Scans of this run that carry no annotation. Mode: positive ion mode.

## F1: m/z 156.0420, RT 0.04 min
55.9237 2
55.9351 3
72.9377 28
74.0970 17
90.9481 14
108.9584 5
113.9638 41
114.9660 3
115.9640 3
126.9556 2
128.9512 2
130.0630 14
131.9743 29
133.9747 2
156.0420 100

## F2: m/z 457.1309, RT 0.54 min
70.0657 10
81.0945 5
84.0814 7
87.9550 4
90.9131 5
101.1076 4
110.0713 7
120.0812 6
134.0518 4
136.0744 6
156.0770 6
163.2120 5
249.1236 5
306.0023 5
457.1314 100

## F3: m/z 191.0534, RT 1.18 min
162.0549 100
163.0584 16
191.0533 16

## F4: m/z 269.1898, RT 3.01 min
70.0658 7
72.0817 6
81.0704 6
86.0972 6
86.9423 7
107.0863 7
153.8698 6
172.8423 6
173.0961 12
195.1165 9
241.1956 9
251.1797 8
269.1898 100

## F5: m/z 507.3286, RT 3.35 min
70.0659 18
72.0813 19
86.0969 41
115.9326 15
136.0761 23
227.1769 16
285.3221 15
331.0806 27
406.1404 14
507.3297 100

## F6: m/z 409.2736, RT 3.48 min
81.0706 12
84.9605 8
86.0973 8
88.0400 7
95.0858 16
113.0964 13
119.0858 9
143.0858 7
145.1012 14
157.1012 12
159.1156 12
171.1169 8
184.9355 7
195.1169 11
198.0668 11
209.1315 13
223.1491 9
250.1724 8
251.1786 23
359.3129 9
363.2674 24
409.2727 100

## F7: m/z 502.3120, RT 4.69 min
81.0707 6
93.0708 6
95.0860 10
107.0855 9
120.0808 10
145.1014 5
159.1167 7
166.0860 8
171.1170 7
199.1477 5
227.1782 6
253.1960 7
267.1752 6
267.2084 8
279.2123 6
321.2551 5
349.2885 6
377.2852 8
413.2652 9
484.2923 7
485.2867 7
502.3139 100

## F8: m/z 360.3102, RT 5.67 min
81.0704 70
82.0739 51
95.0860 100
96.0891 41
107.0858 55
109.1011 41
121.1006 60
135.1166 75
136.1202 51
147.1168 72
148.1203 55
150.1360 68
161.1327 43
162.1367 45
163.1483 52
202.1656 40
215.1771 38
216.1817 60
217.1866 50
277.2048 48
279.2314 41
341.2089 47

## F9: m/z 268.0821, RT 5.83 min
138.9656 4
200.0198 13
212.0197 5
221.0870 12
235.1029 8
236.1430 4
240.0510 6
245.1474 5
268.0820 100

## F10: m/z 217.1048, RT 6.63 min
80.9484 16
130.9617 7
217.1045 100

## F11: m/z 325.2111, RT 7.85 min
56.0870 6
108.9815 7
129.0717 7
325.2100 100

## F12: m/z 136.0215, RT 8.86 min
72.9377 4
72.9735 4
94.9002 4
95.0606 7
107.0857 5
109.0762 12
136.0214 100

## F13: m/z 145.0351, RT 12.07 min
56.9655 4
62.9297 10
84.9602 45
97.0080 8
102.9706 12
103.9558 5
120.9809 8
121.9663 49
122.0193 100
134.0122 2
145.0350 6

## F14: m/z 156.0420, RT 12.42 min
72.9377 73
73.9382 3
74.0971 12
90.9481 30
108.9587 8
113.9639 100
114.9658 6
115.9641 5
130.0630 10
131.9743 62
132.9588 3
132.9763 5
133.9748 3
149.9849 3
156.0420 75

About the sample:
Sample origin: Rattus norvegicus
MS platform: Q Exactive
Time: time point 3
Method: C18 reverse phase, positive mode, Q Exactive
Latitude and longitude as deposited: 42.06 N, 87.67 W
Extract: methanol-water methanol-water (1:1)
Treatment: prebiotic diet (GOS and polydextrose)
Sleep: sleep deprivation
Material: feces
Strain: Sprague Dawley
Data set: ONR Primary - Stool and Plasma
